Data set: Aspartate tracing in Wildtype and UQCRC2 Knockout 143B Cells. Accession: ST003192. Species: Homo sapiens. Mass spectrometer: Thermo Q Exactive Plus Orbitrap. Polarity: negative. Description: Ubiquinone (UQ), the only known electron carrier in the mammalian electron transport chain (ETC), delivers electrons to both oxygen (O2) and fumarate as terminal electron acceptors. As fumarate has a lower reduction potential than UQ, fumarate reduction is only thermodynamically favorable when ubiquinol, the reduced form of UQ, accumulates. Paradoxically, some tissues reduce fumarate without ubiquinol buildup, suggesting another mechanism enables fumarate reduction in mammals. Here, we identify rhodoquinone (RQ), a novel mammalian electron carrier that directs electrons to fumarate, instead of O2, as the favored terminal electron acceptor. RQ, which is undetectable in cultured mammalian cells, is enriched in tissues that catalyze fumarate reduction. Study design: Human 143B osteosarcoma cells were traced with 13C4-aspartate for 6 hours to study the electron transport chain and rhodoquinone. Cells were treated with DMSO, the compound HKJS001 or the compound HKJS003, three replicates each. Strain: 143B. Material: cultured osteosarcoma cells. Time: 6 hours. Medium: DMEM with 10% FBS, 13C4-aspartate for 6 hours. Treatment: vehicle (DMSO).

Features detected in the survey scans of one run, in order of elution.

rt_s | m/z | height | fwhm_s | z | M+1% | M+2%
162 | 157.058 | 2.4e4 | 16 | - | - | -
164 | 134.046 | 1.4e5 | 17 | - | - | -
164 | 250.026 | 8.8e4 | 13 | - | - | -
164 | 91.029 | 5.9e4 | 16 | - | - | -
164 | 165.055 | 4.2e4 | 92 | - | - | -
164 | 93.000 | 3.5e4 | 74 | - | - | -
164 | 91.039 | 2.7e4 | 65 | - | - | -
164 | 198.953 | 2.6e4 | 25 | - | - | -
164 | 113.096 | 2.5e4 | 16 | - | - | -
164 | 94.992 | 2.3e4 | 6 | - | - | -
165 | 149.060 | 3.1e4 | 28 | - | - | -
165 | 177.091 | 2.9e4 | 28 | - | - | -
165 | 208.097 | 2.8e4 | 19 | - | - | -
165 | 165.091 | 2.8e4 | 36 | - | - | -
167 | 132.047 | 1.9e5 | 10 | - | - | -
167 | 183.065 | 3.0e4 | 19 | - | - | -
167 | 187.060 | 2.7e4 | 6 | - | - | -
167 | 129.037 | 2.4e4 | 9 | - | - | -
167 | 136.050 | 2.3e4 | 7 | - | - | -
168 | 157.115 | 9.1e4 | 16 | - | - | -
168 | 118.040 | 4.6e4 | 16 | - | - | -
168 | 133.051 | 4.2e4 | 22 | - | - | -
168 | 124.050 | 2.6e4 | 22 | - | - | -
168 | 139.039 | 2.4e4 | 9 | - | - | -
169 | 125.899 | 3.2e4 | 7 | - | - | -
169 | 673.617 | 2.4e4 | 98 | - | - | -
169 | 139.111 | 2.3e4 | 29 | - | - | -
171 | 173.045 | 2.3e4 | 7 | - | - | -
172 | 157.131 | 3.9e4 | 6 | - | - | -
172 | 90.932 | 3.3e4 | 17 | - | - | -
172 | 164.107 | 2.7e4 | 14 | - | - | -
172 | 136.890 | 2.5e4 | 7 | - | - | -
174 | 134.864 | 6.1e4 | 32 | - | - | -
174 | 108.020 | 4.9e4 | 6 | - | - | -
174 | 112.039 | 4.7e4 | 69 | - | - | -
174 | 93.030 | 3.1e4 | 10 | - | - | -
174 | 184.097 | 3.0e4 | 75 | - | - | -
174 | 236.096 | 2.5e4 | 59 | - | - | -
174 | 93.008 | 2.4e4 | 12 | - | - | -
175 | 180.015 | 1.4e5 | 19 | - | - | -
175 | 132.866 | 1.0e5 | 35 | - | - | -
175 | 136.862 | 3.2e4 | 23 | - | - | -
175 | 195.102 | 3.0e4 | 24 | - | - | -
175 | 179.070 | 2.8e4 | 50 | - | - | -
175 | 81.044 | 2.7e4 | 17 | - | - | -
177 | 101.023 | 2.0e5 | 6 | - | - | -
177 | 157.116 | 7.6e4 | 10 | - | - | -
177 | 139.006 | 5.4e4 | 82 | - | - | -
177 | 148.042 | 4.9e4 | 17 | - | - | -
177 | 98.948 | 4.4e4 | 30 | - | - | -
177 | 116.034 | 4.1e4 | 71 | - | - | -
177 | 116.933 | 4.0e4 | 55 | - | - | -
177 | 141.018 | 3.8e4 | 75 | - | - | -
177 | 149.059 | 3.6e4 | 6 | - | - | -
177 | 119.034 | 3.5e4 | 78 | - | - | -
177 | 195.138 | 3.3e4 | 10 | - | - | -
177 | 183.065 | 2.6e4 | 14 | - | - | -
178 | 188.092 | 8.6e4 | 32 | - | - | -
178 | 157.131 | 3.8e4 | 36 | - | - | -
178 | 113.096 | 2.8e4 | 11 | - | - | -
178 | 92.020 | 2.5e4 | 17 | - | - | -
179 | 163.075 | 2.7e4 | 27 | - | - | -
179 | 157.187 | 2.3e4 | 13 | - | - | -
181 | 157.128 | 1.0e5 | 126 | - | - | -
181 | 191.057 | 7.7e4 | 27 | - | - | -
181 | 133.086 | 4.1e4 | 22 | - | - | -
181 | 178.050 | 4.1e4 | 27 | - | - | -
181 | 126.055 | 3.4e4 | 16 | - | - | -
181 | 99.019 | 3.0e4 | 22 | - | - | -
181 | 96.976 | 3.0e4 | 64 | - | - | -
181 | 198.953 | 2.9e4 | 37 | - | - | -
181 | 159.029 | 2.8e4 | 16 | - | - | -
181 | 150.066 | 2.5e4 | 9 | - | - | -
182 | 157.115 | 8.0e4 | 14 | - | - | -
182 | 128.070 | 2.9e4 | 14 | - | - | -
184 | 192.049 | 4.9e4 | 29 | - | - | -
184 | 125.034 | 3.8e4 | 14 | - | - | -
184 | 180.991 | 3.6e4 | 137 | - | - | -
184 | 105.033 | 3.2e4 | 68 | - | - | -
184 | 105.018 | 3.1e4 | 71 | - | - | -
184 | 186.084 | 3.0e4 | 14 | - | - | -
184 | 219.983 | 2.5e4 | 6 | - | - | -
184 | 215.164 | 2.5e4 | 30 | - | - | -
184 | 149.008 | 2.3e4 | 9 | - | - | -
185 | 98.023 | 2.0e5 | 47 | - | - | -
185 | 101.023 | 2.0e5 | 14 | - | - | -
185 | 148.050 | 3.2e4 | 6 | - | - | -
185 | 82.040 | 3.0e4 | 6 | - | - | -
185 | 74.992 | 2.7e4 | 14 | - | - | -
185 | 873.670 | 2.7e4 | 6 | 1 | 59 | -
187 | 118.050 | 4.6e4 | 36 | - | - | -
187 | 198.113 | 2.5e4 | 11 | - | - | -
187 | 126.018 | 2.3e4 | 14 | - | - | -
188 | 157.142 | 3.7e4 | 23 | - | - | -
188 | 142.094 | 3.0e4 | 50 | - | - | -
188 | 79.956 | 2.9e4 | 32 | - | - | -
188 | 105.054 | 2.7e4 | 7 | - | - | -
188 | 197.081 | 2.4e4 | 27 | - | - | -
190 | 139.112 | 2.4e4 | 13 | - | - | -
190 | 130.991 | 2.3e4 | 6 | - | - | -
